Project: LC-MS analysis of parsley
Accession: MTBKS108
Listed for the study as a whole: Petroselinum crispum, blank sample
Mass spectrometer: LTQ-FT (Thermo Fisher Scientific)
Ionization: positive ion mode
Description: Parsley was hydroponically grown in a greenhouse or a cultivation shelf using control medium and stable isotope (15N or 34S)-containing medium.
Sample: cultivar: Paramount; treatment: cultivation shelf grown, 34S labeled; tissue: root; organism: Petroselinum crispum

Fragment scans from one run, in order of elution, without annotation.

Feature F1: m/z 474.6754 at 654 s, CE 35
mass/charge	Rel. Int.
336.8653	439
390.7646	9999

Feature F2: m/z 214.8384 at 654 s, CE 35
mass/charge	Rel. Int.
157.9851	4498
159.1581	3716
169.0708	9999
170.9124	6595
196.2489	3369

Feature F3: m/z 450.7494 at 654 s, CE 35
mass/charge	Rel. Int.
366.8261	9999
382.8146	1814
406.9285	370

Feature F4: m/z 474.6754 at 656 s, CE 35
mass/charge	Rel. Int.
336.8518	553
390.7093	9999

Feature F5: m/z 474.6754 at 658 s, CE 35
mass/charge	Rel. Int.
336.8324	368
390.7545	9999

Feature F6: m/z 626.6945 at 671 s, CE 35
mass/charge	Rel. Int.
520.5762	685
542.4911	9999
566.5661	243
580.7744	224

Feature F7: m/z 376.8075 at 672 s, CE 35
mass/charge	Rel. Int.
290.8430	2368
292.7690	9999
316.9795	260
358.9726	454

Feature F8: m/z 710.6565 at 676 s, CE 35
mass/charge	Rel. Int.
290.8661	268
542.6185	9999
604.7370	521
624.6380	433
625.8017	2153
626.5558	4526
663.6004	814
664.5630	1406

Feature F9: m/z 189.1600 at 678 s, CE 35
mass/charge	Rel. Int.
59.8982	2027
83.9397	812
129.9674	9999

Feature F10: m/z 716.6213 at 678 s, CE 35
mass/charge	Rel. Int.
548.5668	561
586.5816	654
632.4951	4040
670.4687	9999

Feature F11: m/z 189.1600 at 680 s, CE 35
mass/charge	Rel. Int.
59.8645	2007
83.9119	798
129.9865	9999

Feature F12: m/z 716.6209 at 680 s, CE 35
mass/charge	Rel. Int.
548.6450	573
586.5671	586
632.5459	4167
670.5486	9999

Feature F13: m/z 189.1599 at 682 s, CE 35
mass/charge	Rel. Int.
59.9074	1954
83.9891	796
129.9699	9999

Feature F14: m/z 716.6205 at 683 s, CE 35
mass/charge	Rel. Int.
548.7165	341
586.4885	586
632.4908	4455
670.4894	9999
698.6421	221

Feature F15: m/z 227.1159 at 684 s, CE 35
mass/charge	Rel. Int.
167.9017	9999
210.0732	611

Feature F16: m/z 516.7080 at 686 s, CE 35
mass/charge	Rel. Int.
328.1063	276
329.1324	919
354.9332	231
362.2488	575
372.1683	513
384.6949	351
388.2502	202
394.0619	351
398.8703	1466
400.0231	281
418.1266	3274
426.9391	252
431.7434	326
432.8158	1268
470.8074	9999
475.0223	574
498.6813	2041

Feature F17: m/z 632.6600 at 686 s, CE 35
mass/charge	Rel. Int.
418.6956	1471
500.8565	271
526.8088	428
534.9706	229
546.5408	293
548.5549	9999
586.5307	9003
609.0552	237
614.8943	866

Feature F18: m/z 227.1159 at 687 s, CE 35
mass/charge	Rel. Int.
167.9409	9999
180.8726	1881
210.1205	1238

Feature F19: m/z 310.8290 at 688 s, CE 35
mass/charge	Rel. Int.
174.8144	320
212.7979	9999
227.0971	364
292.8336	9643

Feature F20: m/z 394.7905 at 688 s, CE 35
mass/charge	Rel. Int.
192.8470	483
219.2407	473
233.1362	220
249.0582	434
250.8640	1413
262.0420	471
262.9165	359
283.9263	833
287.2957	626
293.0784	630
295.9357	9999
297.0282	1290
303.9826	947
305.9579	1177
332.7133	668
335.8016	278
336.8679	317
348.4123	1178
349.0857	589
351.0890	1149
357.7990	241
377.1345	2688

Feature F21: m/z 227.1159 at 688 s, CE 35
mass/charge	Rel. Int.
168.0039	9999
180.9103	1910
209.0966	1256
210.0294	1665

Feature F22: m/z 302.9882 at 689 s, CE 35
mass/charge	Rel. Int.
122.8516	9999
137.9080	295
174.9047	237
195.0557	207
201.0309	497
207.0757	326
212.8822	4689
214.8512	266
218.8465	1783
221.2530	301
232.0388	237
234.7911	295
257.0534	265
257.8786	209
272.9687	1549
275.1248	500
285.2000	3667
286.1168	2070
287.2870	266
288.2719	564

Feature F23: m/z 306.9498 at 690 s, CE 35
mass/charge	Rel. Int.
174.8810	3440
208.9942	9999
214.9528	903
288.2977	1235
289.1461	618

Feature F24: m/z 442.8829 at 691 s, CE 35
mass/charge	Rel. Int.
215.2739	740
252.9729	820
261.9165	740
292.8179	2287
307.2460	4209
308.1688	820
310.1753	901
311.2241	1061
323.0381	578
337.2421	740
345.0262	4787
388.4580	818
399.4009	1153
425.0408	9999

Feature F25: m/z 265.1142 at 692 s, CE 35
mass/charge	Rel. Int.
121.9952	2939
132.9262	9999
144.0760	1539
209.1477	476
219.0056	1504
220.1531	323
234.7817	338
247.1652	616
249.0673	698

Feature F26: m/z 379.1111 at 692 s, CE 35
mass/charge	Rel. Int.
132.9997	1570
208.9322	9999
247.0825	5053
361.0627	708

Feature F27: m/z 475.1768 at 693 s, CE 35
mass/charge	Rel. Int.
294.9804	3752
339.2035	8217
343.0722	5732
377.1758	9242
383.1312	4502
414.2869	3247
457.2173	9999
458.0268	2759
460.3199	4138

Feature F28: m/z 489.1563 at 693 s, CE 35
mass/charge	Rel. Int.
251.0216	669
259.0868	849
268.0838	669
312.0056	3493
313.0553	9999
317.0216	975
318.9145	969
357.0887	8515
358.1353	4575
373.1757	729
374.1432	1759
383.7633	489
391.0197	5629
399.0979	549
471.1501	5497
472.2987	4689

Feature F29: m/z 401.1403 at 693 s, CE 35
mass/charge	Rel. Int.
135.9672	423
250.0992	9999
266.1119	268
300.1846	4187
303.1581	409

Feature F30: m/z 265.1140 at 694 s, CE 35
mass/charge	Rel. Int.
121.9894	1294
133.0211	9999
143.9435	608
219.1032	565
247.2387	413
